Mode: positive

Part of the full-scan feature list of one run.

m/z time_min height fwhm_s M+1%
586.521 17.56 3.3e2 4 59
497.485 17.56 2.2e2 32 -
626.566 17.58 2.3e2 16 -
670.601 17.59 3.4e2 16 -
563.532 17.59 3.2e2 29 -
537.522 17.59 2.8e2 7 -
531.452 17.60 3.4e2 15 -
146.985 17.61 3.6e2 17 -
103.960 17.61 2.3e2 16 -
401.293 17.61 2.2e2 92 -
699.507 17.66 3.9e2 5 60
468.447 17.66 2.9e2 3 -
542.461 17.67 2.5e2 2 -
612.548 17.68 2.5e2 8 -
487.394 17.68 2.4e2 12 -
561.517 17.69 2.4e2 9 -
461.387 17.69 2.2e2 22 -
628.579 17.70 2.9e2 9 -
674.655 17.70 2.8e2 16 -
584.511 17.70 2.5e2 41 -
473.383 17.70 2.3e2 45 -
637.645 17.70 2.1e2 14 -
535.501 17.71 3.1e2 19 -
519.466 17.71 2.9e2 56 -
481.449 17.71 2.7e2 62 -
676.672 17.71 2.5e2 26 56
502.438 17.71 2.4e2 50 -
498.505 17.71 2.3e2 6 -
585.494 17.71 2.3e2 13 -
453.417 17.71 2.2e2 41 -
485.392 17.71 2.2e2 27 -
488.421 17.71 2.2e2 5 -
515.437 17.71 2.0e2 10 -
454.413 17.72 4.1e2 9 -
529.443 17.72 3.4e2 36 -
551.531 17.72 3.4e2 6 -
530.469 17.72 3.3e2 119 -
521.485 17.72 3.1e2 5 -
605.581 17.72 3.1e2 15 -
547.494 17.72 2.9e2 8 -
445.339 17.72 2.5e2 8 -
556.468 17.72 2.4e2 6 -
649.643 17.72 2.3e2 45 -
436.393 17.72 2.3e2 37 -
712.637 17.72 2.0e2 27 -
452.421 17.72 3.2e2 66 -
490.438 17.72 3.0e2 70 -
664.671 17.72 2.7e2 5 -
676.667 17.72 2.7e2 10 52
467.435 17.72 2.4e2 13 -
447.364 17.72 2.3e2 2 -
543.457 17.72 2.2e2 9 -
466.438 17.73 3.6e2 23 -
586.528 17.73 3.3e2 8 -
523.501 17.73 3.2e2 38 -
512.518 17.73 3.0e2 15 -
491.435 17.73 2.7e2 27 -
424.384 17.73 2.6e2 174 -
421.355 17.73 2.4e2 36 -
545.476 17.73 2.3e2 15 -
596.610 17.74 4.3e2 19 -
532.483 17.74 4.1e2 16 -
572.509 17.74 3.9e2 8 -
518.470 17.74 3.8e2 53 -
624.636 17.74 3.8e2 58 47
482.461 17.74 3.7e2 4 -
528.434 17.74 3.7e2 27 -
642.584 17.74 3.2e2 10 -
549.518 17.74 3.1e2 6 -
503.430 17.74 2.9e2 16 -
477.419 17.74 2.8e2 85 -
468.452 17.74 2.8e2 5 -
517.447 17.74 2.7e2 30 -
419.337 17.74 2.6e2 26 -
511.500 17.74 2.4e2 24 -
433.353 17.74 2.2e2 11 -
449.388 17.74 2.2e2 31 -
527.437 17.74 2.1e2 7 -
612.538 17.74 2.0e2 4 -
648.642 17.75 4.4e2 69 -
614.546 17.75 4.1e2 11 -
577.549 17.75 3.2e2 71 -
656.595 17.75 3.2e2 13 -
507.466 17.75 3.1e2 52 -
438.403 17.75 3.0e2 9 -
465.418 17.75 2.8e2 62 -
489.414 17.75 2.6e2 7 -
598.529 17.75 2.4e2 8 -
637.639 17.75 2.2e2 4 -
521.479 17.76 3.2e2 4 -
495.467 17.76 2.9e2 15 -
410.364 17.76 2.9e2 28 -
533.480 17.76 2.8e2 25 -
476.423 17.76 2.8e2 75 -
640.588 17.76 2.7e2 4 -
633.612 17.76 2.6e2 15 -
573.489 17.76 2.4e2 5 -
409.357 17.76 2.3e2 25 -
422.377 17.76 2.1e2 65 -
654.586 17.76 2.0e2 5 -
537.518 17.77 3.2e2 57 -
658.625 17.77 3.1e2 65 -
570.491 17.77 3.0e2 12 -
479.437 17.77 3.0e2 162 -
556.480 17.77 3.0e2 13 -
465.414 17.77 3.0e2 5 -
475.403 17.77 2.8e2 48 -
463.403 17.77 2.6e2 32 -
451.401 17.77 2.5e2 65 -
498.500 17.77 2.4e2 4 -
698.627 17.77 2.3e2 9 -
474.405 17.77 2.1e2 36 -
423.369 17.77 2.0e2 31 -
686.640 17.77 2.3e2 6 -
493.455 17.78 3.1e2 180 -
407.340 17.78 2.2e2 27 -
144.984 17.79 5.8e2 13 -
486.824 17.80 1.4e3 3 38
527.853 17.80 9.4e2 3 39
494.811 17.81 2.2e3 2 -
453.787 17.81 1.9e3 2 -
449.796 17.81 8.3e2 2 -
492.823 17.81 7.0e2 2 -
467.807 17.81 6.9e2 2 24
334.884 17.81 5.8e2 2 -
445.800 17.81 2.7e2 4 38
336.880 17.82 7.3e2 3 -
338.878 17.82 7.0e2 2 -
102.512 17.82 6.0e2 2 -
184.991 17.82 5.1e2 3 -
103.511 17.82 4.2e2 2 -
192.984 17.82 3.9e2 2 -
139.993 17.82 3.7e2 2 -
143.967 17.82 3.2e2 2 -
194.985 17.82 2.9e2 2 -
141.001 17.82 2.6e2 2 -
104.511 17.82 2.4e2 2 -
139.930 17.83 6.0e2 3 -
141.927 17.83 5.4e2 2 -
180.959 17.83 5.4e2 3 -
285.862 17.83 3.3e2 2 -
121.964 17.83 2.6e2 2 -
144.988 17.83 4.2e2 3 -
223.996 17.83 2.3e2 3 -
158.964 17.84 8.2e2 18 -
131.935 17.84 4.6e2 3 -
128.957 17.84 3.3e2 15 -
182.987 17.86 7.5e2 14 -
149.959 17.86 3.4e2 10 -
111.979 17.88 2.2e2 17 -
151.959 17.88 2.1e2 8 -
154.994 17.88 5.3e2 15 14
110.021 17.89 5.1e2 13 -
295.889 17.93 2.3e2 10 -
258.891 17.94 4.3e2 16 -
141.958 17.95 1.0e3 36 -
113.963 17.95 8.6e2 29 -
130.971 17.95 3.8e2 21 9
287.893 17.98 6.0e2 13 -
246.869 17.99 2.9e2 16 -
